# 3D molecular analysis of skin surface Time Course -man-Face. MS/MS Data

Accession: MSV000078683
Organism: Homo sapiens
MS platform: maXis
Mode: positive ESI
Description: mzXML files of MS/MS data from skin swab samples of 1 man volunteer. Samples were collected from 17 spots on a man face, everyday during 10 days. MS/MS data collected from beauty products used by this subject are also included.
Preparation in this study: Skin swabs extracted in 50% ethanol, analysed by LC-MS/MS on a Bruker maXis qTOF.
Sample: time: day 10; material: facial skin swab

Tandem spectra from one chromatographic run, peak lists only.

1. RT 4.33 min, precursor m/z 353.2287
mz = [124.898, 125.098, 135.050, 144.004, 145.025, 149.097, 156.101, 166.155, 217.106, 219.040, 238.067, 241.114, 249.072, 255.057, 271.174, 273.128, 276.947, 278.821, 289.097, 293.131, 295.190, 300.117, 310.206, 328.904, 335.131, 343.162, 351.183, 353.229]
rel = [6, 4, 5, 5, 6, 5, 8, 6, 6, 4, 5, 4, 5, 4, 5, 4, 4, 5, 5, 4, 4, 7, 4, 4, 5, 6, 5, 100]

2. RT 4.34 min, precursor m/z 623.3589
mz = [110.070, 142.983, 155.073, 164.928, 169.080, 194.016, 218.137, 220.087, 221.119, 243.133, 269.116, 280.119, 287.171, 289.140, 291.073, 293.148, 345.192, 378.283, 504.278, 524.696, 580.523, 609.101, 613.210, 617.317, 620.342, 621.086, 621.329, 623.357]
rel = [38, 29, 24, 25, 34, 34, 43, 31, 38, 26, 36, 27, 33, 29, 27, 32, 29, 33, 27, 25, 35, 25, 28, 40, 25, 43, 28, 100]

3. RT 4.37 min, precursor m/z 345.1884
mz = [141.093, 156.136, 207.132, 211.136, 222.925, 236.167, 241.201, 247.135, 273.194, 277.205, 281.176, 293.210, 305.117, 305.245, 307.195, 309.215, 312.971, 325.244, 336.134, 339.852, 343.134, 343.173, 343.228, 343.283, 345.190]
rel = [61, 36, 48, 28, 43, 22, 49, 53, 57, 37, 29, 41, 38, 35, 38, 39, 39, 27, 55, 41, 57, 47, 36, 39, 100]

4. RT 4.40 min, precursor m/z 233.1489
mz = [135.048, 137.135, 173.091, 194.035, 201.189, 214.087, 230.966]
rel = [55, 52, 50, 77, 73, 100, 50]

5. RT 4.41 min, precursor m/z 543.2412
mz = [109.105, 210.174, 235.131, 286.180, 305.047, 321.211, 328.125, 335.157, 335.324, 369.107, 371.217, 393.207, 417.158, 417.211, 420.498, 420.698, 445.435, 489.482, 499.204, 519.012, 523.324, 528.308, 529.219, 540.181, 540.311, 541.248, 541.482, 543.245]
rel = [14, 11, 12, 10, 11, 14, 14, 10, 11, 16, 16, 10, 10, 17, 13, 10, 12, 12, 13, 16, 11, 14, 13, 13, 11, 15, 13, 100]

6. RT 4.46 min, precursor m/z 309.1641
mz = [107.083, 109.086, 120.090, 135.113, 137.135, 152.809, 155.113, 171.084, 179.830, 179.868, 209.114, 226.179, 228.965, 233.152, 234.159, 239.091, 245.167, 262.209, 265.216, 266.089, 269.110, 269.133, 271.263, 275.198, 287.081, 289.189, 307.182, 309.167]
rel = [30, 32, 28, 32, 34, 30, 41, 34, 45, 30, 21, 30, 24, 33, 30, 27, 31, 38, 24, 48, 31, 27, 34, 27, 31, 23, 52, 100]

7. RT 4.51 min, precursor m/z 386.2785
mz = [104.051, 104.065, 120.053, 134.064, 137.142, 148.086, 175.124, 182.047, 190.074, 192.078, 203.190, 214.195, 236.066, 240.191, 257.252, 275.191, 292.900, 301.163, 325.291, 329.251, 340.281, 341.159, 342.285, 344.236, 351.217, 383.154, 383.282, 386.279]
rel = [17, 16, 16, 19, 19, 15, 15, 20, 16, 14, 19, 15, 20, 19, 14, 18, 15, 22, 17, 14, 15, 17, 16, 14, 21, 20, 15, 100]

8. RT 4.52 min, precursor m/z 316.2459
mz = [88.043, 105.077, 123.083, 135.052, 151.109, 155.142, 158.117, 183.169, 198.979, 211.067, 215.058, 222.191, 241.891, 250.179, 257.105, 257.177, 258.178, 262.156, 272.218, 272.996, 273.181, 275.125, 275.264, 290.195, 296.251, 300.293, 314.205, 316.248]
rel = [14, 22, 23, 23, 13, 14, 19, 16, 25, 20, 23, 13, 20, 19, 20, 18, 15, 14, 14, 23, 14, 16, 18, 20, 18, 17, 12, 100]

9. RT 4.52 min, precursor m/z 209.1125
mz = [96.086, 106.931, 132.871, 149.097, 153.129, 166.142, 187.215, 195.076, 206.900, 207.072, 209.116]
rel = [16, 37, 21, 21, 25, 51, 16, 20, 17, 27, 100]

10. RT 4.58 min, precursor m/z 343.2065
mz = [105.073, 112.075, 132.090, 181.114, 208.099, 209.114, 227.069, 227.165, 281.199, 291.141, 299.197, 324.193, 325.147, 326.268, 336.229, 341.176, 341.259, 341.287, 341.380, 343.205]
rel = [29, 31, 28, 35, 29, 28, 26, 19, 27, 23, 35, 40, 33, 31, 4, 28, 15, 100, 29, 83]

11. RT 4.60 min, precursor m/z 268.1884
mz = [111.081, 198.962, 203.184, 209.076, 210.145, 211.211, 223.174, 224.911, 226.945, 229.219, 233.115, 235.192, 241.142, 249.106, 249.182, 250.179, 254.085, 266.144, 266.175, 266.180, 268.186]
rel = [32, 35, 41, 55, 27, 61, 42, 36, 43, 37, 33, 14, 38, 51, 24, 47, 54, 22, 54, 37, 100]

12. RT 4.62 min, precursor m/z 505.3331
mz = [135.113, 143.069, 167.083, 220.040, 261.141, 277.136, 281.139, 307.150, 313.214, 315.081, 317.140, 319.196, 331.030, 335.186, 349.150, 366.211, 382.137, 438.244, 476.458, 477.949, 482.577, 487.332, 502.653, 503.215, 503.268, 503.319, 503.608, 505.336]
rel = [10, 7, 12, 9, 10, 8, 11, 7, 7, 8, 9, 8, 7, 7, 8, 9, 9, 6, 7, 10, 10, 9, 13, 7, 7, 7, 12, 100]

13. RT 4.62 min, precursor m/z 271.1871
mz = [111.037, 111.123, 113.095, 132.981, 140.957, 145.066, 146.865, 150.098, 158.959, 163.114, 171.824, 181.123, 191.112, 207.098, 209.111, 211.204, 212.793, 219.211, 223.978, 228.920, 229.219, 230.966, 243.037, 250.944, 251.926, 255.149, 269.190, 271.188]
rel = [6, 4, 7, 7, 8, 7, 5, 6, 3, 5, 6, 8, 7, 8, 8, 7, 5, 9, 4, 5, 7, 6, 7, 7, 4, 6, 13, 100]

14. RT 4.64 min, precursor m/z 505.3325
mz = [141.048, 154.925, 159.112, 249.000, 281.133, 296.179, 317.069, 325.118, 337.285, 360.124, 392.683, 399.166, 404.204, 405.217, 416.224, 419.234, 423.188, 446.827, 447.163, 464.324, 481.663, 485.695, 491.264, 500.749, 502.278, 502.318, 503.782, 505.333]
rel = [13, 12, 16, 15, 21, 16, 12, 17, 11, 13, 9, 20, 15, 16, 11, 20, 16, 17, 16, 14, 14, 14, 12, 12, 18, 11, 14, 100]

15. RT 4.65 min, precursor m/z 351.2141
mz = [90.117, 121.069, 123.039, 127.069, 139.048, 147.077, 195.118, 239.094, 254.139, 267.161, 285.172, 286.184, 287.118, 293.189, 295.238, 303.221, 311.199, 312.113, 335.179, 349.192, 351.218]
rel = [13, 2, 17, 12, 14, 14, 24, 13, 14, 10, 13, 10, 13, 10, 7, 15, 13, 12, 12, 27, 100]

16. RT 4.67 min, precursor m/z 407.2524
mz = [121.041, 124.010, 139.048, 199.142, 217.068, 221.125, 236.271, 251.108, 271.906, 293.196, 293.902, 296.059, 299.190, 308.823, 315.215, 321.219, 323.216, 343.239, 344.247, 362.268, 369.165, 374.238, 387.279, 404.199, 404.712, 405.269, 405.337, 407.248]
rel = [21, 25, 26, 25, 22, 24, 12, 17, 19, 20, 23, 20, 23, 22, 22, 17, 17, 17, 24, 13, 16, 24, 27, 21, 21, 17, 23, 100]

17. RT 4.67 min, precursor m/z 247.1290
mz = [99.089, 103.079, 105.070, 108.066, 121.102, 131.042, 135.055, 152.944, 160.068, 166.183, 175.195, 185.119, 188.150, 196.162, 205.118, 210.142, 212.199, 215.073, 221.154, 223.070, 229.227, 236.737, 245.104, 245.130, 247.132]
rel = [31, 33, 35, 20, 22, 28, 33, 34, 7, 41, 25, 27, 18, 26, 22, 30, 26, 32, 32, 24, 11, 22, 24, 25, 100]

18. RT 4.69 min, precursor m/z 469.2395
mz = [129.051, 195.026, 210.114, 239.131, 250.176, 257.267, 258.194, 269.806, 292.154, 336.945, 337.212, 353.271, 375.213, 403.140, 405.213, 407.267, 410.204, 441.257, 451.991, 453.325, 454.228, 467.253, 469.237]
rel = [18, 23, 28, 22, 26, 19, 23, 26, 21, 26, 28, 28, 23, 18, 15, 21, 13, 40, 52, 28, 18, 44, 100]

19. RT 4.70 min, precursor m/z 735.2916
mz = [139.058, 246.081, 270.978, 285.272, 293.166, 396.217, 425.480, 439.203, 464.161, 466.277, 480.158, 533.127, 543.253, 564.461, 589.119, 593.320, 616.566, 625.997, 667.707, 679.360, 710.385, 717.405, 723.013, 723.383, 728.885, 732.377, 732.835, 735.296]
rel = [37, 29, 37, 37, 23, 25, 50, 38, 28, 39, 30, 29, 24, 25, 36, 21, 27, 43, 38, 17, 39, 32, 28, 25, 20, 22, 24, 100]

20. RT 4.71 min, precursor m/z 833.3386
mz = [123.041, 139.041, 203.056, 253.087, 267.015, 325.204, 329.092, 347.098, 350.926, 417.081, 417.114, 458.283, 481.274, 493.197, 504.202, 619.331, 662.999, 680.039, 689.334, 690.355, 710.417, 719.725, 729.143, 733.917, 778.130, 780.147, 831.210, 833.339]
rel = [52, 54, 48, 44, 66, 43, 44, 54, 44, 46, 68, 41, 49, 40, 50, 41, 45, 62, 100, 41, 41, 47, 53, 55, 51, 60, 44, 96]

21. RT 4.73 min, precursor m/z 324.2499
mz = [80.939, 95.086, 160.115, 182.192, 199.159, 237.018, 242.079, 243.960, 247.153, 247.291, 253.087, 264.141, 280.209, 289.182, 289.273, 290.198, 298.688, 304.297, 305.165, 310.196, 322.197, 324.250]
rel = [8, 10, 3, 8, 1, 9, 10, 5, 2, 3, 2, 11, 9, 9, 7, 10, 10, 8, 8, 8, 8, 100]

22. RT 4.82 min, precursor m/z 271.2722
mz = [96.100, 117.049, 122.017, 136.837, 136.947, 137.131, 138.135, 139.140, 155.142, 167.108, 179.108, 201.113, 202.952, 215.085, 223.204, 229.217, 233.079, 233.195, 240.232, 241.236, 243.227, 249.116, 251.213, 252.191, 254.246, 269.173, 269.202, 271.276]
rel = [8, 14, 21, 8, 11, 12, 13, 6, 34, 11, 8, 5, 11, 10, 13, 17, 15, 10, 34, 15, 11, 5, 14, 7, 11, 50, 9, 100]

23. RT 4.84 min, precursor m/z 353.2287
mz = [94.066, 158.192, 167.103, 197.080, 225.105, 228.017, 239.088, 253.109, 257.181, 263.214, 267.164, 293.080, 294.090, 294.185, 295.231, 306.254, 307.182, 313.186, 315.063, 319.178, 320.256, 330.846, 334.203, 351.172, 351.205, 351.218, 351.287, 353.229]
rel = [18, 16, 10, 15, 12, 12, 16, 11, 16, 12, 15, 15, 20, 22, 15, 11, 11, 19, 15, 11, 13, 11, 16, 13, 10, 19, 14, 100]

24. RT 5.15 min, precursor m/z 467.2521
mz = [121.042, 122.849, 139.051, 171.136, 172.134, 175.093, 209.070, 219.132, 266.319, 279.157, 280.749, 288.147, 303.228, 320.178, 326.739, 328.977, 331.918, 333.167, 335.044, 349.272, 356.259, 443.191, 453.295, 464.723, 465.223, 465.262, 465.319, 467.253]
rel = [13, 15, 11, 28, 10, 14, 11, 11, 13, 14, 12, 10, 10, 12, 13, 16, 14, 12, 11, 12, 10, 16, 15, 10, 10, 15, 11, 100]

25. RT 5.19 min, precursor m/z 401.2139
mz = [99.041, 112.050, 115.102, 126.048, 127.119, 131.076, 133.084, 147.082, 171.139, 172.144, 201.059, 217.103, 217.147, 220.090, 232.790, 237.219, 239.152, 303.141, 305.145, 329.161, 341.181, 349.183, 351.116, 365.282, 373.322, 398.712, 399.282, 401.213]
rel = [2, 1, 1, 2, 2, 1, 1, 2, 3, 3, 1, 2, 2, 2, 2, 2, 3, 2, 1, 1, 2, 2, 2, 2, 2, 4, 3, 100]

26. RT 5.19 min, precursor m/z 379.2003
mz = [111.045, 121.097, 127.103, 156.079, 171.136, 172.106, 173.133, 195.065, 195.123, 197.111, 235.217, 238.196, 262.149, 275.210, 284.211, 287.151, 297.780, 298.120, 342.252, 355.864, 360.259, 361.227, 362.234, 363.242, 376.692, 377.181, 377.222, 379.199]
rel = [6, 12, 9, 10, 11, 10, 8, 9, 9, 12, 7, 9, 10, 9, 13, 10, 7, 8, 8, 6, 12, 7, 7, 8, 14, 8, 11, 100]

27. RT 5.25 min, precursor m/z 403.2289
mz = [121.049, 133.089, 163.149, 171.138, 175.952, 235.116, 246.113, 266.995, 285.131, 291.111, 292.192, 303.242, 341.332, 354.203, 355.223, 378.210, 383.290, 383.329, 387.243, 400.272, 401.161, 401.212, 401.718, 403.232]
rel = [5, 4, 4, 8, 5, 6, 3, 3, 4, 3, 3, 3, 3, 3, 3, 6, 3, 4, 3, 5, 3, 19, 5, 100]

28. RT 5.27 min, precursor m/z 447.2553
mz = [133.089, 134.103, 171.139, 172.140, 217.138, 243.158, 254.151, 261.141, 289.182, 369.180, 381.251, 382.254, 422.243, 428.284, 436.774, 444.258, 444.364, 444.763, 445.170, 445.238, 445.351, 445.744, 447.256]
rel = [4, 5, 10, 6, 4, 5, 5, 4, 3, 4, 4, 3, 7, 5, 7, 5, 7, 4, 4, 28, 5, 20, 100]

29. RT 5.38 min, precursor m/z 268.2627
mz = [115.051, 134.041, 136.858, 144.009, 151.111, 163.147, 189.071, 199.094, 207.167, 209.050, 209.151, 214.148, 228.158, 229.224, 235.202, 238.247, 246.132, 247.144, 247.236, 248.272, 249.057, 249.149, 250.253, 251.168, 252.852, 255.146, 266.182, 268.265]
rel = [7, 5, 7, 7, 7, 6, 7, 7, 5, 6, 7, 8, 7, 5, 5, 7, 18, 6, 8, 6, 6, 6, 7, 7, 8, 6, 6, 100]

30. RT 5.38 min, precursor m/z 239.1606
mz = [91.054, 109.095, 116.106, 129.092, 137.130, 145.193, 148.114, 169.116, 198.782, 203.182, 205.195, 217.103, 221.193, 222.182, 237.083, 237.121, 237.144, 239.160]
rel = [15, 14, 6, 18, 16, 5, 19, 19, 18, 33, 5, 15, 12, 17, 14, 17, 12, 100]
